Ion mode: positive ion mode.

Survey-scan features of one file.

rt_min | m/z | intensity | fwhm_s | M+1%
16.26 | 632.611 | 5.9e1 | 15 | -
16.26 | 652.673 | 4.6e1 | 6 | -
16.26 | 551.530 | 4.1e1 | 4 | -
16.26 | 406.336 | 3.5e1 | 3 | -
16.26 | 547.491 | 3.2e1 | 3 | -
16.26 | 598.598 | 3.2e1 | 3 | -
16.26 | 707.481 | 1.6e1 | 4 | -
16.27 | 634.627 | 6.3e1 | 13 | -
16.27 | 633.151 | 6.1e1 | 3 | -
16.27 | 588.543 | 4.8e1 | 6 | -
16.27 | 508.485 | 3.3e1 | 7 | -
16.27 | 492.451 | 2.1e1 | 4 | -
16.27 | 691.697 | 1.6e1 | 4 | -
16.27 | 468.457 | 1.3e1 | 4 | -
16.28 | 602.565 | 4.9e1 | 7 | -
16.28 | 567.559 | 3.9e1 | 8 | -
16.28 | 633.623 | 2.9e1 | 6 | -
16.28 | 142.988 | 1.5e1 | 5 | -
16.28 | 740.676 | 1.4e1 | 4 | -
16.28 | 611.518 | 1.4e1 | 3 | -
16.28 | 543.557 | 1.3e1 | 4 | -
16.28 | 654.674 | 1.2e1 | 3 | -
16.28 | 479.429 | 1.2e1 | 3 | -
16.29 | 139.987 | 6.0e1 | 6 | -
16.29 | 648.640 | 5.9e1 | 16 | -
16.29 | 596.601 | 5.1e1 | 4 | -
16.29 | 617.572 | 3.8e1 | 3 | -
16.29 | 631.601 | 2.9e1 | 6 | -
16.29 | 663.465 | 2.0e1 | 5 | -
16.29 | 487.362 | 2.0e1 | 8 | -
16.29 | 245.875 | 1.2e1 | 5 | -
16.30 | 666.684 | 3.2e1 | 6 | -
16.30 | 401.282 | 3.0e1 | 3 | -
16.30 | 140.993 | 2.9e1 | 12 | -
16.30 | 698.635 | 2.3e1 | 5 | -
16.30 | 584.596 | 2.0e1 | 3 | -
16.30 | 732.722 | 1.5e1 | 5 | -
16.30 | 540.543 | 4.7e1 | 6 | -
16.30 | 522.489 | 4.1e1 | 3 | -
16.30 | 700.671 | 3.1e1 | 5 | -
16.30 | 182.963 | 2.7e1 | 12 | -
16.30 | 657.623 | 2.2e1 | 3 | -
16.30 | 113.012 | 1.5e1 | 5 | -
16.31 | 590.564 | 6.3e1 | 24 | -
16.31 | 582.584 | 6.2e1 | 2 | -
16.31 | 337.331 | 5.4e1 | 3 | -
16.31 | 577.551 | 4.1e1 | 7 | -
16.31 | 498.501 | 3.5e1 | 5 | -
16.31 | 654.607 | 2.9e1 | 3 | -
16.31 | 642.594 | 2.8e1 | 13 | -
16.31 | 571.469 | 2.4e1 | 3 | -
16.31 | 796.539 | 1.4e1 | 6 | -
16.32 | 559.501 | 3.0e1 | 7 | -
16.32 | 651.656 | 2.9e1 | 12 | -
16.32 | 535.505 | 2.8e1 | 6 | -
16.32 | 223.982 | 2.1e1 | 5 | -
16.32 | 217.105 | 2.0e1 | 10 | -
16.32 | 273.170 | 1.6e1 | 6 | -
16.32 | 715.192 | 1.3e1 | 5 | -
16.33 | 647.635 | 3.5e1 | 5 | -
16.33 | 553.541 | 3.5e1 | 6 | -
16.33 | 537.516 | 3.4e1 | 7 | -
16.33 | 531.419 | 2.9e1 | 4 | -
16.33 | 542.573 | 1.8e1 | 7 | -
16.33 | 645.619 | 1.8e1 | 5 | -
16.34 | 636.633 | 6.3e1 | 11 | -
16.34 | 576.546 | 5.8e1 | 13 | -
16.34 | 551.530 | 3.4e1 | 5 | -
16.34 | 512.519 | 3.3e1 | 4 | -
16.34 | 688.665 | 3.2e1 | 9 | -
16.34 | 658.632 | 3.1e1 | 5 | -
16.34 | 401.295 | 2.8e1 | 4 | -
16.34 | 498.494 | 2.6e1 | 5 | -
16.34 | 407.334 | 2.3e1 | 7 | -
16.34 | 480.447 | 2.1e1 | 6 | -
16.34 | 284.297 | 1.9e1 | 6 | -
16.34 | 514.531 | 1.8e1 | 5 | -
16.35 | 184.982 | 4.7e1 | 3 | -
16.35 | 510.495 | 4.1e1 | 9 | -
16.35 | 399.315 | 4.0e1 | 9 | -
16.35 | 607.599 | 3.8e1 | 6 | -
16.35 | 621.615 | 3.6e1 | 4 | -
16.35 | 605.576 | 3.5e1 | 8 | -
16.35 | 523.490 | 3.1e1 | 6 | -
16.35 | 500.505 | 1.8e1 | 8 | -
16.35 | 630.599 | 4.5e1 | 10 | -
16.35 | 574.531 | 4.3e1 | 22 | -
16.35 | 146.981 | 3.9e1 | 7 | -
16.35 | 656.592 | 2.7e1 | 6 | -
16.35 | 111.516 | 2.1e1 | 4 | -
16.35 | 730.729 | 1.3e1 | 5 | -
16.36 | 634.617 | 5.5e1 | 8 | -
16.36 | 647.611 | 2.0e1 | 3 | -
16.36 | 545.472 | 1.8e1 | 3 | -
16.36 | 453.788 | 1.6e1 | 4 | -
16.37 | 676.661 | 4.5e1 | 4 | -
16.37 | 619.597 | 2.8e1 | 5 | -
16.37 | 583.599 | 2.5e1 | 6 | -
16.37 | 136.019 | 1.8e1 | 3 | -
16.37 | 391.287 | 1.8e1 | 4 | -
16.37 | 543.447 | 1.5e1 | 8 | -
16.37 | 682.619 | 1.4e1 | 5 | -
16.38 | 622.627 | 6.6e1 | 12 | -
16.38 | 616.577 | 5.1e1 | 11 | -
16.38 | 243.884 | 2.5e1 | 4 | -
16.38 | 570.596 | 2.0e1 | 3 | -
16.38 | 700.656 | 2.0e1 | 5 | -
16.38 | 541.533 | 1.8e1 | 4 | -
16.38 | 112.517 | 1.7e1 | 9 | -
16.38 | 102.090 | 1.6e1 | 4 | -
16.39 | 646.622 | 5.6e1 | 23 | 52
16.39 | 636.641 | 5.1e1 | 5 | -
16.39 | 595.605 | 3.4e1 | 7 | -
16.39 | 385.298 | 3.2e1 | 14 | -
16.39 | 521.480 | 2.7e1 | 8 | -
16.39 | 628.582 | 2.6e1 | 3 | -
16.39 | 615.554 | 2.4e1 | 13 | -
16.39 | 629.567 | 1.7e1 | 3 | -
16.40 | 536.511 | 4.9e1 | 6 | -
16.40 | 644.604 | 4.1e1 | 5 | -
16.40 | 633.606 | 3.6e1 | 5 | -
16.40 | 672.644 | 2.7e1 | 4 | -
16.40 | 113.018 | 1.3e1 | 6 | -
16.41 | 554.561 | 4.7e1 | 5 | -
16.41 | 401.288 | 3.7e1 | 6 | -
16.41 | 184.986 | 3.6e1 | 5 | -
16.41 | 537.506 | 3.4e1 | 9 | -
16.41 | 547.496 | 2.4e1 | 6 | -
16.41 | 507.468 | 2.1e1 | 13 | -
16.41 | 111.521 | 1.8e1 | 4 | -
16.41 | 659.605 | 3.0e1 | 7 | -
16.41 | 103.957 | 3.0e1 | 31 | -
16.41 | 497.486 | 1.5e1 | 4 | -
16.42 | 336.328 | 5.0e1 | 7 | -
16.42 | 664.671 | 4.7e1 | 10 | -
16.42 | 512.524 | 3.4e1 | 7 | -
16.42 | 520.482 | 3.1e1 | 7 | -
16.42 | 556.454 | 2.4e1 | 6 | -
16.43 | 561.494 | 2.6e1 | 4 | -
16.43 | 141.957 | 2.4e1 | 6 | -
16.43 | 611.620 | 2.4e1 | 3 | -
16.43 | 457.337 | 1.7e1 | 5 | -
16.44 | 662.657 | 4.7e1 | 3 | -
16.44 | 688.668 | 2.9e1 | 4 | -
16.44 | 136.020 | 1.9e1 | 5 | -
16.45 | 660.636 | 4.2e1 | 6 | -
16.45 | 635.629 | 3.8e1 | 14 | -
16.45 | 638.644 | 3.8e1 | 4 | -
16.45 | 793.562 | 3.4e1 | 4 | -
16.45 | 445.311 | 2.8e1 | 7 | -
16.45 | 507.448 | 2.1e1 | 3 | -
16.45 | 170.097 | 2.1e1 | 9 | -
16.45 | 438.387 | 1.6e1 | 4 | -
16.46 | 686.654 | 3.3e1 | 4 | -
16.46 | 587.528 | 2.6e1 | 3 | -
16.46 | 579.564 | 3.6e1 | 9 | -
16.46 | 597.587 | 2.6e1 | 4 | -
16.46 | 506.457 | 2.4e1 | 6 | -
16.47 | 605.568 | 3.8e1 | 13 | -
16.47 | 357.264 | 3.8e1 | 20 | -
16.47 | 413.268 | 2.8e1 | 4 | -
16.47 | 535.489 | 2.6e1 | 5 | -
16.47 | 494.474 | 2.3e1 | 3 | -
16.47 | 533.484 | 2.3e1 | 7 | -
16.47 | 698.632 | 1.6e1 | 5 | -
16.48 | 620.604 | 6.1e1 | 5 | 51
16.48 | 553.542 | 4.2e1 | 5 | -
16.48 | 569.579 | 3.1e1 | 9 | -
16.48 | 496.478 | 2.4e1 | 5 | -
16.48 | 341.258 | 1.9e1 | 5 | -
16.49 | 609.595 | 3.6e1 | 5 | -
16.49 | 644.599 | 3.2e1 | 8 | -
16.49 | 532.477 | 2.5e1 | 9 | -
16.49 | 611.636 | 2.0e1 | 4 | -
16.50 | 538.532 | 5.5e1 | 14 | 54
16.50 | 626.572 | 3.9e1 | 4 | -
16.50 | 551.529 | 2.9e1 | 3 | -
16.50 | 642.594 | 2.7e1 | 3 | -
16.50 | 558.501 | 2.2e1 | 4 | -
16.50 | 706.524 | 2.0e1 | 5 | -
16.50 | 105.955 | 1.8e1 | 10 | -
16.50 | 453.794 | 1.5e1 | 4 | -
16.50 | 250.173 | 1.5e1 | 3 | -
16.51 | 522.498 | 3.6e1 | 8 | -
16.51 | 623.630 | 2.7e1 | 7 | -
16.51 | 546.498 | 2.6e1 | 8 | -
16.51 | 583.592 | 2.4e1 | 4 | -
16.51 | 557.474 | 2.2e1 | 4 | -
16.51 | 495.462 | 1.8e1 | 7 | -
16.52 | 604.579 | 6.4e1 | 13 | -
16.52 | 648.635 | 5.1e1 | 6 | -
16.52 | 662.645 | 4.9e1 | 13 | -
16.52 | 581.587 | 3.6e1 | 8 | -
16.52 | 510.499 | 2.7e1 | 7 | -
16.52 | 714.664 | 2.3e1 | 6 | -
16.52 | 498.506 | 2.3e1 | 5 | -
16.52 | 687.617 | 1.7e1 | 3 | -
16.52 | 578.566 | 5.7e1 | 9 | -
16.52 | 618.589 | 5.3e1 | 8 | 62
16.52 | 565.548 | 4.6e1 | 13 | -
16.52 | 602.553 | 3.9e1 | 4 | -
16.52 | 560.509 | 3.7e1 | 13 | -
16.52 | 184.988 | 3.2e1 | 4 | -
16.52 | 508.486 | 3.1e1 | 3 | -
16.52 | 530.459 | 1.7e1 | 3 | -
16.53 | 566.564 | 6.6e1 | 22 | -
16.53 | 608.615 | 5.9e1 | 4 | -
16.53 | 593.574 | 3.9e1 | 4 | -
16.53 | 567.554 | 3.5e1 | 4 | -
16.53 | 217.108 | 2.4e1 | 10 | -
16.53 | 703.718 | 1.3e1 | 5 | -
16.53 | 310.310 | 1.2e1 | 5 | -
16.53 | 102.071 | 1.2e1 | 4 | -
16.54 | 656.592 | 4.5e1 | 11 | -
16.54 | 638.655 | 4.1e1 | 8 | -
16.54 | 624.194 | 2.6e1 | 4 | -
16.54 | 520.484 | 2.6e1 | 6 | -
16.54 | 243.881 | 2.1e1 | 3 | -
16.55 | 632.600 | 5.4e1 | 5 | -
16.55 | 564.544 | 5.3e1 | 6 | -
16.55 | 616.572 | 4.6e1 | 4 | -
16.55 | 602.566 | 4.0e1 | 4 | -
16.55 | 534.490 | 3.4e1 | 5 | -
16.55 | 663.652 | 2.7e1 | 5 | -
16.55 | 715.200 | 1.3e1 | 4 | -
16.56 | 576.545 | 6.1e1 | 18 | -
16.56 | 146.981 | 4.1e1 | 21 | -
16.56 | 579.562 | 3.8e1 | 9 | -
16.56 | 609.617 | 3.4e1 | 4 | -
16.56 | 184.984 | 3.2e1 | 7 | -
16.56 | 675.652 | 2.9e1 | 5 | -
16.56 | 537.516 | 2.5e1 | 7 | -
16.56 | 556.453 | 1.6e1 | 3 | -
16.57 | 554.553 | 5.2e1 | 4 | -
16.57 | 550.532 | 4.9e1 | 6 | -
16.57 | 660.632 | 4.1e1 | 3 | -
16.57 | 644.607 | 3.8e1 | 9 | -
16.57 | 512.514 | 3.6e1 | 8 | -
16.57 | 663.475 | 2.6e1 | 6 | -
16.57 | 473.341 | 2.1e1 | 5 | -
16.57 | 147.933 | 1.2e1 | 4 | -
16.57 | 650.654 | 5.1e1 | 19 | -
16.57 | 577.544 | 3.8e1 | 7 | -
16.57 | 658.624 | 3.8e1 | 12 | -
16.57 | 574.533 | 3.1e1 | 4 | -
16.58 | 103.956 | 2.3e1 | 8 | -
16.58 | 584.479 | 1.9e1 | 3 | -
16.58 | 497.486 | 1.5e1 | 4 | -
16.59 | 610.631 | 4.6e1 | 11 | -
16.59 | 621.613 | 3.6e1 | 12 | -
16.59 | 686.650 | 3.1e1 | 10 | -
16.59 | 399.306 | 2.8e1 | 6 | -
16.59 | 625.543 | 2.3e1 | 4 | -
16.60 | 563.525 | 4.0e1 | 17 | -
16.60 | 676.677 | 3.9e1 | 9 | -
16.60 | 603.560 | 3.2e1 | 9 | -
16.60 | 617.585 | 2.9e1 | 4 | -
16.60 | 601.531 | 2.7e1 | 13 | -
16.60 | 649.639 | 2.6e1 | 3 | -
16.60 | 570.458 | 2.0e1 | 4 | -
16.61 | 591.554 | 3.4e1 | 7 | -
16.61 | 487.360 | 3.1e1 | 6 | -
16.61 | 547.482 | 2.6e1 | 4 | -
16.62 | 554.562 | 4.9e1 | 10 | -
16.62 | 550.524 | 4.9e1 | 2 | -
16.62 | 630.597 | 4.2e1 | 4 | -
16.62 | 658.615 | 4.1e1 | 11 | -
16.62 | 616.584 | 3.9e1 | 2 | -
16.62 | 583.602 | 2.9e1 | 4 | -
16.62 | 631.585 | 2.4e1 | 4 | -
16.62 | 327.249 | 1.7e1 | 4 | -
16.62 | 105.958 | 1.3e1 | 4 | -
16.63 | 401.289 | 4.7e1 | 7 | -
16.63 | 529.415 | 3.5e1 | 5 | -
16.63 | 614.541 | 3.5e1 | 8 | -
16.63 | 146.984 | 3.4e1 | 5 | -
16.63 | 678.660 | 3.2e1 | 3 | -
16.63 | 525.508 | 2.3e1 | 13 | -
16.63 | 705.528 | 2.0e1 | 4 | -
16.63 | 714.696 | 1.8e1 | 5 | -
16.63 | 734.661 | 1.5e1 | 5 | -
16.63 | 527.414 | 1.4e1 | 5 | -
16.63 | 607.587 | 3.9e1 | 7 | -
16.63 | 385.292 | 3.3e1 | 5 | -
16.63 | 535.487 | 3.1e1 | 3 | -
16.63 | 567.560 | 2.9e1 | 4 | -
16.63 | 508.494 | 2.3e1 | 5 | -
16.63 | 541.542 | 1.5e1 | 3 | -
16.63 | 726.676 | 1.4e1 | 4 | -
16.63 | 100.506 | 1.3e1 | 5 | -
16.63 | 513.523 | 1.3e1 | 4 | -
16.64 | 648.644 | 5.9e1 | 8 | -
16.64 | 485.380 | 3.7e1 | 4 | -
16.64 | 494.464 | 2.5e1 | 11 | -
16.64 | 139.988 | 2.0e1 | 7 | -
16.64 | 557.473 | 1.5e1 | 5 | -
16.65 | 611.621 | 2.6e1 | 9 | -
16.65 | 654.594 | 2.3e1 | 3 | -
16.65 | 619.440 | 2.1e1 | 4 | -
16.65 | 217.109 | 2.1e1 | 5 | -
16.65 | 542.562 | 2.0e1 | 6 | -
16.65 | 145.963 | 1.5e1 | 3 | -
16.66 | 537.515 | 3.3e1 | 6 | -
16.66 | 559.493 | 2.6e1 | 10 | -
16.66 | 547.495 | 2.2e1 | 4 | -
16.67 | 652.674 | 3.4e1 | 4 | -
16.67 | 280.167 | 2.0e1 | 4 | -
16.67 | 493.430 | 1.8e1 | 4 | -
16.67 | 339.346 | 1.3e1 | 4 | -
16.68 | 261.141 | 5.3e1 | 5 | -
16.68 | 688.656 | 3.3e1 | 6 | -
16.68 | 534.492 | 3.2e1 | 3 | -
16.68 | 528.546 | 2.0e1 | 7 | -
16.68 | 437.356 | 1.9e1 | 3 | -
16.68 | 436.347 | 5.4e1 | 4 | -
16.68 | 445.314 | 3.6e1 | 12 | -
16.68 | 522.504 | 3.4e1 | 4 | -
16.68 | 614.561 | 3.4e1 | 3 | 59
16.68 | 666.697 | 3.0e1 | 4 | -
16.68 | 653.668 | 2.5e1 | 5 | -
16.68 | 136.023 | 1.4e1 | 3 | -
16.69 | 536.514 | 5.1e1 | 28 | -
16.69 | 783.573 | 5.1e1 | 3 | 66
16.69 | 574.527 | 3.7e1 | 6 | -
16.69 | 637.634 | 3.1e1 | 5 | -
16.70 | 644.613 | 4.2e1 | 8 | -
16.70 | 338.347 | 3.8e1 | 7 | -
16.70 | 547.478 | 3.1e1 | 5 | -
16.70 | 129.991 | 1.6e1 | 6 | -
16.70 | 397.328 | 1.4e1 | 5 | -
16.71 | 672.630 | 3.4e1 | 4 | -
16.71 | 638.661 | 3.3e1 | 5 | -
16.71 | 313.234 | 3.0e1 | 3 | -
16.71 | 686.642 | 2.9e1 | 5 | -
16.71 | 623.619 | 2.8e1 | 4 | -
16.71 | 635.611 | 2.7e1 | 5 | -
16.71 | 184.986 | 1.6e1 | 6 | -
16.71 | 517.448 | 1.6e1 | 3 | -
16.71 | 712.648 | 1.4e1 | 4 | -
16.72 | 618.597 | 5.6e1 | 6 | -
16.72 | 524.511 | 4.4e1 | 10 | -
16.72 | 609.620 | 3.0e1 | 7 | -
16.72 | 623.628 | 2.8e1 | 4 | -
16.73 | 656.606 | 2.6e1 | 2 | 42
16.73 | 495.457 | 1.3e1 | 3 | -
16.74 | 562.526 | 5.1e1 | 4 | -
16.74 | 650.660 | 4.7e1 | 4 | -
16.74 | 616.575 | 4.5e1 | 5 | -
16.74 | 540.550 | 3.6e1 | 4 | -
16.74 | 619.589 | 3.0e1 | 13 | -
16.74 | 532.484 | 2.4e1 | 11 | -
16.74 | 584.490 | 2.2e1 | 2 | -
16.74 | 706.697 | 2.2e1 | 6 | -
16.74 | 484.381 | 1.7e1 | 3 | -
16.74 | 679.677 | 1.7e1 | 3 | -
16.74 | 568.580 | 5.8e1 | 8 | 40
16.74 | 548.515 | 4.4e1 | 8 | -
16.74 | 550.529 | 4.3e1 | 3 | -
16.74 | 546.487 | 3.1e1 | 8 | -
16.74 | 103.958 | 2.5e1 | 25 | -
16.74 | 702.686 | 2.1e1 | 7 | -
16.74 | 481.445 | 2.0e1 | 4 | -
16.74 | 673.632 | 1.8e1 | 4 | -
16.75 | 538.525 | 5.1e1 | 12 | -
16.75 | 664.665 | 3.6e1 | 4 | -
16.75 | 716.693 | 2.5e1 | 3 | -
16.75 | 525.524 | 2.3e1 | 5 | -
16.76 | 554.555 | 4.8e1 | 7 | -
16.76 | 644.607 | 4.6e1 | 7 | -
16.76 | 577.557 | 3.6e1 | 3 | -
16.76 | 678.682 | 3.4e1 | 2 | -
16.76 | 355.281 | 2.2e1 | 8 | -
16.76 | 668.599 | 2.2e1 | 6 | -
16.77 | 630.586 | 4.3e1 | 8 | -
16.77 | 690.685 | 4.1e1 | 4 | -
16.77 | 537.506 | 3.1e1 | 4 | -
16.78 | 676.660 | 4.5e1 | 7 | -
16.78 | 588.536 | 3.7e1 | 3 | -
16.78 | 642.573 | 3.2e1 | 3 | -
16.78 | 561.519 | 3.0e1 | 7 | -
16.78 | 692.690 | 2.9e1 | 9 | -
16.78 | 102.127 | 2.7e1 | 35 | -
16.78 | 139.993 | 1.6e1 | 5 | -
16.78 | 477.413 | 1.5e1 | 6 | -
16.79 | 524.506 | 3.9e1 | 4 | -
16.79 | 146.979 | 3.5e1 | 5 | -
16.79 | 512.515 | 2.5e1 | 3 | -
16.79 | 584.514 | 2.0e1 | 5 | -
16.79 | 124.087 | 1.4e1 | 6 | -
16.79 | 582.590 | 6.2e1 | 12 | -
16.79 | 357.260 | 4.6e1 | 10 | -
16.79 | 522.488 | 3.6e1 | 4 | -
16.79 | 570.569 | 2.8e1 | 4 | -
16.79 | 521.483 | 2.8e1 | 4 | -
16.79 | 597.605 | 2.7e1 | 5 | -
16.79 | 102.084 | 2.2e1 | 3 | -
16.79 | 473.337 | 2.0e1 | 6 | -
16.80 | 401.286 | 4.2e1 | 4 | -
16.80 | 445.322 | 3.1e1 | 9 | -
16.80 | 549.523 | 2.9e1 | 6 | -
